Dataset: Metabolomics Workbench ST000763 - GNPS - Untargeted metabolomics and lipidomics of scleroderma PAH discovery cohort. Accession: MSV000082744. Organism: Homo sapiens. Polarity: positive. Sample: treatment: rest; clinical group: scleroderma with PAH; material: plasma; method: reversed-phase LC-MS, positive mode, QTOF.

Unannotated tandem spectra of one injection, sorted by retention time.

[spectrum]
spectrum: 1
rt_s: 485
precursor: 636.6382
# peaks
264.267/431; 337.275/142; 339.295/145; 537.528/134; 537.547/179;
554.486/121; 600.609/205; 601.521/495; 618.620/999; 636.637/708

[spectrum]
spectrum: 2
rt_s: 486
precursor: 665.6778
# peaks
338.277/92; 339.291/131; 340.294/178; 365.308/177; 366.310/186;
367.322/130; 368.321/145; 566.578/60; 630.552/999; 648.565/310

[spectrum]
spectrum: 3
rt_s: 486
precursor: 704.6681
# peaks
59.064/99; 184.073/124; 262.258/10; 370.351/12; 628.602/12;
704.665/999

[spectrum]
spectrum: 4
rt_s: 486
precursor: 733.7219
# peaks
88.112/181; 184.071/149; 421.336/58; 610.577/57; 616.603/79;
628.596/377; 646.597/59; 646.624/113; 715.615/72; 733.715/999

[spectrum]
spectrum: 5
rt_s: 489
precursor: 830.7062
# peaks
184.074/314; 632.628/276; 649.637/85; 650.639/440; 668.659/318;
778.611/127; 812.691/999; 821.710/99; 822.714/204; 823.669/330

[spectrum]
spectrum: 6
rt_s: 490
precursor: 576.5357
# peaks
100.114/20; 102.129/27; 131.074/33; 447.247/26; 476.330/27;
517.268/28; 531.317/38; 559.367/39; 559.391/293; 576.533/999

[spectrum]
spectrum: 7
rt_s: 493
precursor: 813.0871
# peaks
184.074/999; 185.080/91; 264.266/87; 282.277/45; 627.535/67;
632.623/67; 794.691/593

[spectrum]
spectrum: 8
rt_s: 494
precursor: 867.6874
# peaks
184.067/139; 778.618/450; 779.621/131; 782.574/262; 809.585/465;
837.638/165; 837.679/999; 838.687/772; 839.727/151; 842.637/121

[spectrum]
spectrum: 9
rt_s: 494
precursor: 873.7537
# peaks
184.073/163; 814.591/13; 815.701/999; 873.752/176

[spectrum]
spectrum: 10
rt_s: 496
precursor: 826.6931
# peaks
184.074/606; 654.622/102; 685.615/37; 767.602/72; 768.571/33;
768.602/39; 778.615/212; 815.703/999; 816.705/37

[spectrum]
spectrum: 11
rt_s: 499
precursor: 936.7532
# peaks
184.074/69; 851.702/32; 878.701/999; 936.754/212

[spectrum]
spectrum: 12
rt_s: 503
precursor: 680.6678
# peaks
59.063/130; 100.113/12; 381.299/28; 495.264/32; 551.329/43;
604.603/42; 607.392/48; 662.646/16; 663.454/171; 680.666/999

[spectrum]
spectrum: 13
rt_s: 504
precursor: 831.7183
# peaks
184.073/127; 185.076/38; 186.076/13; 515.311/6; 515.369/5;
771.549/6; 771.615/76; 772.499/10; 813.708/13; 831.715/999

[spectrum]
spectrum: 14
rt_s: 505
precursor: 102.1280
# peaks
57.073/12; 58.069/184; 60.048/339; 60.084/158; 61.071/7;
72.083/29; 74.099/117; 84.086/5; 102.130/999

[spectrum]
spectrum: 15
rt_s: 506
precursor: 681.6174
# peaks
59.063/712; 264.273/110; 384.315/96; 496.275/110; 551.327/146;
552.334/202; 607.381/115; 608.391/429; 664.431/117; 664.456/999

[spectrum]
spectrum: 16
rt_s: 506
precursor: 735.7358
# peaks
88.114/225; 184.074/14; 264.271/79; 600.603/15; 612.608/32;
618.633/12; 630.618/458; 636.635/49; 648.630/209; 735.734/999

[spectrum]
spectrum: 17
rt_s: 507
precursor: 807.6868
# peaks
184.072/170; 508.411/183; 533.411/106; 534.423/258; 578.519/101;
624.511/101; 747.603/109; 748.501/107; 790.660/198; 807.684/999

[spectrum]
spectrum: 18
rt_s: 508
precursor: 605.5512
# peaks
223.053/42; 236.237/58; 237.242/57; 241.073/31; 264.271/30;
265.270/49; 279.115/79; 297.124/26; 335.172/54; 605.551/999

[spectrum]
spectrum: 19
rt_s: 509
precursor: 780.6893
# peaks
100.112/72; 475.317/14; 507.404/16; 575.503/19; 597.485/54;
720.587/33; 721.474/77; 744.463/12; 745.622/100; 780.680/999

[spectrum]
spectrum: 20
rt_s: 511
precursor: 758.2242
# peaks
147.065/17; 221.086/32; 281.051/141; 326.961/17; 341.017/65;
355.070/51; 415.037/55; 429.088/80; 503.109/115; 758.220/999

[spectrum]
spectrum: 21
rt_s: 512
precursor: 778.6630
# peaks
193.015/39; 221.047/138; 461.294/75; 473.332/239; 579.529/43;
725.602/64; 743.622/799; 761.621/48; 761.644/46; 778.660/999

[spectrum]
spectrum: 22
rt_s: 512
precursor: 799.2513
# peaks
59.062/114; 59.070/18; 184.071/23; 760.587/23; 799.252/999

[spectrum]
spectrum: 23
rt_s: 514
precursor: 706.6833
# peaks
59.063/96; 333.278/35; 339.292/25; 589.614/23; 607.622/104;
629.538/33; 630.617/24; 671.558/22; 689.575/38; 706.685/999

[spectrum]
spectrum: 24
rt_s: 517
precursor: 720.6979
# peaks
59.063/71; 184.074/35; 369.356/15; 579.534/369; 605.554/45;
619.621/50; 621.618/15; 633.630/16; 644.642/17; 720.700/999

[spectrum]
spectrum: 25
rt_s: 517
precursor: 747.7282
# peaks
184.074/107; 262.249/125; 264.269/112; 369.355/97; 370.357/91;
630.617/999; 648.611/151; 648.636/259; 712.607/48; 747.737/328

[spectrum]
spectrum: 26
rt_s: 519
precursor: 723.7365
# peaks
88.113/257; 264.269/67; 369.352/65; 370.357/87; 600.607/31;
606.621/19; 618.618/393; 624.630/99; 636.630/160; 723.733/999

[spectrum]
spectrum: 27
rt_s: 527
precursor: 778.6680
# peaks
221.048/157; 461.295/59; 473.330/245; 489.325/24; 713.585/27;
725.613/87; 743.623/754; 760.651/30; 761.632/86; 778.662/999

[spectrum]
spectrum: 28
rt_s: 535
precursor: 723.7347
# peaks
74.098/147; 88.112/49; 264.269/95; 608.554/85; 608.589/56;
632.633/419; 636.659/49; 650.636/143; 663.461/207; 723.730/999

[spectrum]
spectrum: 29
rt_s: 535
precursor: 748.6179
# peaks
184.073/95; 369.350/39; 432.349/98; 629.515/24; 647.458/23;
647.481/24; 648.466/103; 649.464/358; 718.459/26; 748.613/999

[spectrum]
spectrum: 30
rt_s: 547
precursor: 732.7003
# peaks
88.113/136; 184.073/63; 369.350/26; 370.354/40; 371.358/30;
547.326/9; 547.342/9; 645.599/25; 697.573/21; 732.699/999

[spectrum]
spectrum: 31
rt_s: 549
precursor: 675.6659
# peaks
360.353/280; 640.629/999; 658.638/26; 675.667/105

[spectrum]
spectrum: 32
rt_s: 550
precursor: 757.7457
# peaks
55.058/11; 83.087/37; 100.113/524; 337.243/21; 338.245/19;
697.591/63; 755.329/9; 757.743/999

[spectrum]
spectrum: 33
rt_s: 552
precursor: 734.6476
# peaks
88.114/107; 184.074/999; 247.243/40; 356.976/216; 369.352/903;
609.243/94; 609.273/125; 699.380/201

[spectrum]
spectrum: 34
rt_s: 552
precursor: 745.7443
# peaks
70.068/55; 88.077/999; 88.113/758; 184.073/37; 679.620/25;
680.637/22; 685.613/56; 685.638/42

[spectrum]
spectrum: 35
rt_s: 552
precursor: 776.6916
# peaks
184.074/132; 360.347/82; 369.342/83; 577.533/141; 640.635/999;
675.698/126; 680.614/281; 716.476/338; 716.583/87; 776.686/236

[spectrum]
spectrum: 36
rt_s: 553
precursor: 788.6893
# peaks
100.113/131; 124.999/37; 184.074/999; 185.075/95; 369.357/147;
577.498/44; 603.537/103; 687.540/115; 771.593/51

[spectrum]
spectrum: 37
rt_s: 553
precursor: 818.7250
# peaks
100.113/71; 184.073/44; 338.249/22; 681.623/27; 698.589/128;
757.609/87; 758.610/519; 760.587/61; 800.751/19; 818.720/999

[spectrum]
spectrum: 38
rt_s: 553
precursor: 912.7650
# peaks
575.508/158; 591.495/118; 601.523/101; 613.486/261; 615.485/105;
615.510/125; 877.732/204; 895.716/183; 895.751/241; 912.756/999

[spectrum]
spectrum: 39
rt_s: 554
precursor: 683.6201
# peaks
367.336/255; 368.340/277; 369.352/810; 370.354/999; 386.366/48;
413.269/50; 579.522/121; 648.578/411; 665.617/49; 666.455/85

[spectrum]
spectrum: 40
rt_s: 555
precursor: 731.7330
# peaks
74.098/947; 88.111/112; 184.072/999; 264.277/134; 370.365/118;
629.538/115; 671.577/190; 696.643/73; 713.720/73; 714.588/98

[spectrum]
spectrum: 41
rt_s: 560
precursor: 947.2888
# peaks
59.063/43; 100.110/8; 690.524/10; 859.755/7; 887.607/8;
947.287/999

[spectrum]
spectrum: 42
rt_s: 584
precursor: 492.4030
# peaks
60.082/36; 100.114/69; 102.128/999; 251.041/49; 269.160/23;
307.111/66; 325.228/25; 363.172/186; 419.229/98; 475.292/178

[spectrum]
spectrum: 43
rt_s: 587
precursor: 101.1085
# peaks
55.059/525; 56.061/866; 56.083/40; 59.063/491; 60.045/31;
60.053/21; 83.088/115; 84.091/999

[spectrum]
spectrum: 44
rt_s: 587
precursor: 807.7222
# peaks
59.063/87; 184.074/60; 493.433/45; 495.445/28; 521.459/46;
547.474/24; 549.460/32; 575.506/34; 772.662/21; 807.719/999

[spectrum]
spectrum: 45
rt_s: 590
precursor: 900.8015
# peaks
83.087/14; 100.114/206; 589.519/44; 619.474/9; 620.474/18;
621.488/5; 622.490/11; 883.746/11; 897.904/12; 900.793/999

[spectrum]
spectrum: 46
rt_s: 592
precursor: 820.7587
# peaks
521.450/720; 522.459/957; 523.463/999; 546.462/518; 547.465/771;
548.474/531; 549.480/644; 574.492/420; 575.495/664; 577.508/514

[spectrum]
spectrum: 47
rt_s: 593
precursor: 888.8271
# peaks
88.077/16; 88.114/54; 575.504/202; 577.519/999; 589.484/23;
601.519/33; 603.540/15; 615.500/44; 871.736/187

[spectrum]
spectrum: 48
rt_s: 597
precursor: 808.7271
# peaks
184.072/60; 509.455/65; 510.460/71; 511.464/91; 535.465/73;
537.477/53; 548.480/76; 549.482/120; 563.495/94; 808.732/999

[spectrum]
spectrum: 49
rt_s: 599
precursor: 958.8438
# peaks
611.498/13; 637.528/21; 800.662/11; 821.472/12; 873.661/11;
875.668/17; 875.714/31; 876.710/999; 900.692/29; 941.765/12

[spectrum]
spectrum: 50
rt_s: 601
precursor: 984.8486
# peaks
88.112/24; 645.546/12; 826.706/67; 876.717/21; 899.719/49;
901.725/63; 902.733/855; 926.733/256; 967.848/29; 984.838/999

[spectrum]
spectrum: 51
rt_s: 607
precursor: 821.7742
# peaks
522.458/310; 523.472/345; 524.474/615; 547.471/471; 548.476/999;
549.486/228; 550.491/453; 575.502/236; 576.507/582; 578.522/395

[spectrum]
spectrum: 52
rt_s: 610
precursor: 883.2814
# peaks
578.817/271; 579.827/196; 580.833/186; 600.517/115; 601.515/89;
604.529/74; 610.884/131; 612.891/123; 613.888/68; 883.271/999

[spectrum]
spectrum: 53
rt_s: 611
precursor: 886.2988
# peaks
264.269/87; 563.505/143; 564.505/307; 581.836/541; 582.843/62;
613.894/310; 626.529/67; 867.837/463; 868.839/75; 886.295/999

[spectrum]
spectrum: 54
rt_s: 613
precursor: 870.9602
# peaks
233.191/362; 549.490/762; 571.474/528; 573.488/999; 575.506/945;
577.519/178; 597.486/768; 599.501/511; 603.534/462; 853.729/911

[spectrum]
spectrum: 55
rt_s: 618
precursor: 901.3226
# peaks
577.521/296; 578.522/926; 579.525/999; 580.531/139; 600.505/221;
601.518/382; 602.522/110; 626.521/207; 627.525/308; 883.772/320

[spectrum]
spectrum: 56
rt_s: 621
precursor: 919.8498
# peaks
88.113/31; 612.883/23; 613.892/478; 614.896/999; 615.898/149;
919.840/253

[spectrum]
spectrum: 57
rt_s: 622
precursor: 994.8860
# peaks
88.078/217; 88.114/999; 100.117/81

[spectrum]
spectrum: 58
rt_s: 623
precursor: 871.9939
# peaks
250.256/97; 265.270/100; 549.490/193; 574.488/49; 576.519/49;
577.513/49; 600.487/252; 600.517/151; 600.627/50; 854.738/999

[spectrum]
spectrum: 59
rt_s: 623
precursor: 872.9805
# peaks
263.239/24; 313.274/31; 551.504/40; 573.488/305; 575.503/999;
577.522/232; 599.503/670; 601.520/221; 837.732/24; 855.746/309

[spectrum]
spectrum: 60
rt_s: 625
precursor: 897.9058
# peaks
265.272/596; 575.513/338; 576.504/725; 598.484/413; 598.586/999;
600.501/966; 624.523/774; 782.586/394; 810.601/321; 880.757/919

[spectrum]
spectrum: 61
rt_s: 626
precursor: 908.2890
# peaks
604.831/116; 605.832/132; 606.846/159; 608.867/134; 609.862/204;
624.498/136; 626.521/136; 904.854/139; 905.757/440; 908.289/999

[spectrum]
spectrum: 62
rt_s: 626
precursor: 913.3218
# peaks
591.536/262; 608.858/234; 609.869/263; 610.874/204; 611.880/156;
612.882/87; 625.521/63; 894.871/129; 895.765/66; 913.322/999

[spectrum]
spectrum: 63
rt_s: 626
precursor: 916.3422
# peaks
610.873/48; 611.879/466; 612.885/464; 613.888/176; 614.897/25;
897.895/5; 916.342/999

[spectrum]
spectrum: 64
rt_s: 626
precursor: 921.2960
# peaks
88.110/21; 613.876/19; 614.883/36; 614.904/65; 615.857/25;
615.894/142; 616.897/92; 616.917/28; 917.919/30; 921.297/999

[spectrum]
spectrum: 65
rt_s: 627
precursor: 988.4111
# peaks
88.112/111; 89.116/11; 905.770/84; 906.758/174; 988.420/999

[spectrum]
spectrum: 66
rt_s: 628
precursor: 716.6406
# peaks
147.119/22; 161.133/23; 162.137/21; 234.229/21; 243.211/20;
245.223/22; 369.352/458; 370.355/999; 371.360/564; 699.593/26

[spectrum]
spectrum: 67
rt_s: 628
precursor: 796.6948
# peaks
100.113/185; 184.074/85; 369.357/22; 370.362/32; 523.476/236;
551.497/222; 695.587/69; 709.563/40; 747.472/77; 796.700/999

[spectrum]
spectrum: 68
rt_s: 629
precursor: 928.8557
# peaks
577.519/231; 578.523/624; 579.527/572; 605.542/223; 627.533/231;
628.539/532; 629.543/637; 654.555/476; 655.558/641; 911.798/999

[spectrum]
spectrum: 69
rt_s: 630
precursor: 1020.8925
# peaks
88.111/70; 551.504/172; 552.503/135; 577.514/179; 578.521/181;
705.473/94; 856.731/214; 960.753/94; 1003.723/999; 1020.898/264

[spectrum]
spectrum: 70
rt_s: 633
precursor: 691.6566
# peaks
135.117/19; 147.117/29; 149.133/14; 161.132/31; 175.149/16;
243.212/21; 259.243/14; 369.352/759; 370.356/999; 674.597/23

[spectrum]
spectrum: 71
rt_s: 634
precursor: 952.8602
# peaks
313.253/136; 577.520/150; 603.533/187; 605.550/898; 625.521/201;
631.565/766; 651.535/970; 653.551/999; 679.567/140; 935.804/902

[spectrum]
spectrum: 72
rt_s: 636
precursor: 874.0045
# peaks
574.482/217; 574.588/217; 575.499/444; 576.507/999; 578.523/230;
599.503/331; 600.506/454; 601.524/166; 602.518/274; 856.735/156

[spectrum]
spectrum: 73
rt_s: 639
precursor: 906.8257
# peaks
601.528/43; 603.533/66; 604.537/108; 605.545/180; 606.543/133;
607.555/111; 608.564/71; 609.567/49; 889.797/34; 906.833/999

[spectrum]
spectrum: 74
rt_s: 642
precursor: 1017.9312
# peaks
102.091/18; 369.351/461; 649.607/20; 737.697/22; 859.769/16;
933.784/42; 957.728/52; 957.767/18; 959.807/68; 1017.937/999

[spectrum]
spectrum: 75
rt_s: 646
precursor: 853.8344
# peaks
239.237/15; 551.504/324; 552.507/540; 566.525/12; 579.536/414;
580.539/999; 608.566/27

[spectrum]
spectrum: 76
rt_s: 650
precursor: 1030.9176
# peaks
579.507/53; 579.540/40; 580.544/27; 871.779/245; 872.783/999;
935.571/355; 970.701/149; 970.731/83; 1013.960/18

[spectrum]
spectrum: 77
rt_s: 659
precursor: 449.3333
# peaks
59.062/455; 88.115/101; 102.125/43; 350.349/40; 366.180/96;
366.208/164; 389.003/42; 389.268/113; 431.232/45; 449.331/999

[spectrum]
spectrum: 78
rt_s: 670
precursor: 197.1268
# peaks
71.942/128; 84.084/69; 113.035/999; 113.951/863; 114.957/282;
152.929/232; 154.975/374; 155.081/937; 155.120/140; 155.979/657

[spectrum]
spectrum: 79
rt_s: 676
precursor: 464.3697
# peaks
74.098/921; 88.113/96; 341.024/91; 343.012/206; 381.211/78;
422.241/101; 431.088/241; 447.111/113; 447.133/47; 464.376/999

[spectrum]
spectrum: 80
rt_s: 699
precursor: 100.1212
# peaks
53.042/43; 55.058/999; 83.087/742

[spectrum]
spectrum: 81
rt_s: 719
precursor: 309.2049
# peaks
80.949/68; 104.994/222; 107.970/68; 128.956/394; 172.983/85;
221.009/97; 231.941/346; 248.968/359; 267.146/389; 291.960/999

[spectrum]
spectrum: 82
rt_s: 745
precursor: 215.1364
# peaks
69.963/96; 71.942/42; 113.952/999; 131.082/54; 131.961/113;
154.978/799; 155.996/46; 173.128/101; 174.007/87; 215.133/145

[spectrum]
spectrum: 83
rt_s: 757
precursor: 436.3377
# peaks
88.114/107; 149.022/480; 263.056/259; 271.979/216; 335.188/83;
348.028/106; 353.167/86; 353.221/193; 391.289/698; 436.340/999

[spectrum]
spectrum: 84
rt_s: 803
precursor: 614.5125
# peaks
100.113/235; 252.984/19; 266.994/22; 281.015/89; 295.030/26;
549.336/21; 563.347/87; 579.375/108; 597.388/45; 614.514/999

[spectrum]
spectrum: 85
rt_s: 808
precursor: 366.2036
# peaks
88.113/355; 100.113/18; 201.047/122; 223.109/31; 263.018/27;
279.093/999; 296.916/19; 314.928/34; 331.950/19; 366.200/262

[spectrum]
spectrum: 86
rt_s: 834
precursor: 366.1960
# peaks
88.076/32; 88.114/358; 201.045/96; 223.105/37; 261.999/37;
279.093/999; 296.908/39; 314.926/60; 331.951/45; 366.199/375

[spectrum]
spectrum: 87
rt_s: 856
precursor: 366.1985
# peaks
88.077/29; 88.113/308; 201.048/110; 223.078/25; 223.108/28;
261.999/22; 279.093/999; 296.915/25; 331.952/24; 366.199/327

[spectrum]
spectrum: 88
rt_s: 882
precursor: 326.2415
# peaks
88.077/71; 88.113/732; 107.967/73; 181.015/125; 205.970/100;
242.191/72; 265.954/190; 265.989/323; 266.015/171; 326.244/999

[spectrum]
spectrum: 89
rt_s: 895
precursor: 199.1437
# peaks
57.938/98; 98.962/296; 98.977/579; 116.947/200; 126.968/77;
157.096/171; 157.975/999; 158.014/490; 180.978/124; 199.144/963

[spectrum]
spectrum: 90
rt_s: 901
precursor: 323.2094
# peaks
98.976/83; 104.993/183; 158.967/107; 159.033/76; 221.016/46;
240.141/48; 262.981/999; 263.978/57; 278.934/49; 323.213/435

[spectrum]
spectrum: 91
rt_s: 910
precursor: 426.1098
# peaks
83.088/90; 100.113/718; 128.956/11; 154.972/37; 336.863/999;
354.873/801; 365.887/133; 372.878/210

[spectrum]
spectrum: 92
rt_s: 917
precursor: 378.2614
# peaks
88.112/23; 100.113/198; 201.047/133; 256.965/103; 257.922/32;
257.968/139; 279.093/999; 295.214/30; 297.011/27; 378.259/145

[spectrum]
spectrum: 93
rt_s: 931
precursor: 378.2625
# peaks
83.085/21; 100.113/179; 187.029/28; 201.047/107; 255.980/22;
256.966/102; 257.927/33; 257.966/107; 279.093/999; 378.261/187

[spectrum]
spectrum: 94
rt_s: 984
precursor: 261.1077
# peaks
98.976/999; 99.980/166; 140.003/269; 141.002/166; 158.996/154;
159.031/187; 160.002/177; 160.034/199; 201.042/124; 242.969/245

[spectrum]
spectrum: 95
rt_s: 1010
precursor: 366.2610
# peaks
88.076/27; 88.113/413; 100.114/24; 181.062/16; 201.046/120;
223.107/34; 279.093/999; 282.183/17; 324.197/20; 366.256/170

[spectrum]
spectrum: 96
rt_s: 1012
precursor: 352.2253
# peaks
88.113/227; 201.046/326; 232.925/255; 247.990/181; 268.160/264;
269.111/198; 279.092/999; 291.966/196; 307.978/182; 310.176/344

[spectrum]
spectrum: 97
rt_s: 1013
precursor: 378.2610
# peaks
100.112/199; 201.048/111; 255.983/45; 256.964/125; 257.970/125;
279.093/999; 295.179/40; 297.007/63; 318.023/32; 378.262/146

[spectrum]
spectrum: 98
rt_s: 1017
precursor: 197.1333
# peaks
69.964/33; 80.950/123; 113.037/437; 113.952/501; 114.949/378;
152.926/97; 154.977/97; 155.081/999; 155.976/953

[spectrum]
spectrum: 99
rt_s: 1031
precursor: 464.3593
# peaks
74.098/999; 88.113/59; 223.066/78; 341.018/48; 343.011/198;
365.180/58; 381.189/102; 429.091/45; 431.082/127; 447.118/212

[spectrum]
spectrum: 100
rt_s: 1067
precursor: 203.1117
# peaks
82.999/931; 98.097/593; 101.009/777; 101.952/138; 102.957/51;
143.017/104; 143.056/999; 161.966/206; 162.032/333; 203.111/497

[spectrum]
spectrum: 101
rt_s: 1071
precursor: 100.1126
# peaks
53.042/47; 55.058/999; 83.088/692; 100.114/535

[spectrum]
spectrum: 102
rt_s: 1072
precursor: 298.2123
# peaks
100.114/167; 136.920/999; 177.949/500; 196.980/386; 197.091/187;
199.147/294; 238.001/527; 240.138/194; 256.162/200; 298.211/216

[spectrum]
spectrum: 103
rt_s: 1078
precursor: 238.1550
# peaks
56.968/265; 84.088/110; 98.976/120; 136.053/105; 136.922/611;
196.146/126; 196.916/141; 196.983/465; 221.161/403; 238.153/999

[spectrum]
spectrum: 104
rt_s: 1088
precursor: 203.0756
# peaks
83.000/944; 98.975/90; 101.009/496; 101.975/61; 128.955/69;
143.020/379; 143.055/999; 161.965/77; 162.008/102; 203.077/151

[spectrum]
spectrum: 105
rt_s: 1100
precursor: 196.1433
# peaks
69.964/172; 71.942/109; 112.046/40; 112.054/20; 113.951/984;
154.100/178; 154.976/999; 179.086/205; 196.143/943

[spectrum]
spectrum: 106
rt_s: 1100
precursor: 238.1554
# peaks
84.083/327; 99.980/106; 137.074/124; 154.098/98; 155.114/99;
168.118/137; 196.143/296; 196.917/843; 196.976/139; 238.153/999

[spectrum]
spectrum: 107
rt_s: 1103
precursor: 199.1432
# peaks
57.938/87; 98.962/172; 98.976/886; 116.949/181; 138.965/91;
157.094/116; 157.974/999; 158.012/443; 180.978/241; 199.143/567

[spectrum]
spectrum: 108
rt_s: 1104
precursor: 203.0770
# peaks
83.000/999; 101.010/845; 101.948/142; 111.005/105; 125.028/90;
143.027/96; 143.054/700; 162.032/153; 186.120/109; 188.134/110

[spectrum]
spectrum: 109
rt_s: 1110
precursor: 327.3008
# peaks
98.985/999; 100.113/424; 152.063/199; 153.070/140; 174.991/626;
215.024/289; 233.036/157; 250.999/546; 251.047/191; 327.298/220

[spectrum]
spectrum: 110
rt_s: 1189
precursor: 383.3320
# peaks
130.933/163; 172.980/129; 174.924/67; 218.913/52; 218.943/59;
278.968/66; 322.961/56; 322.990/115; 339.000/63; 383.333/999
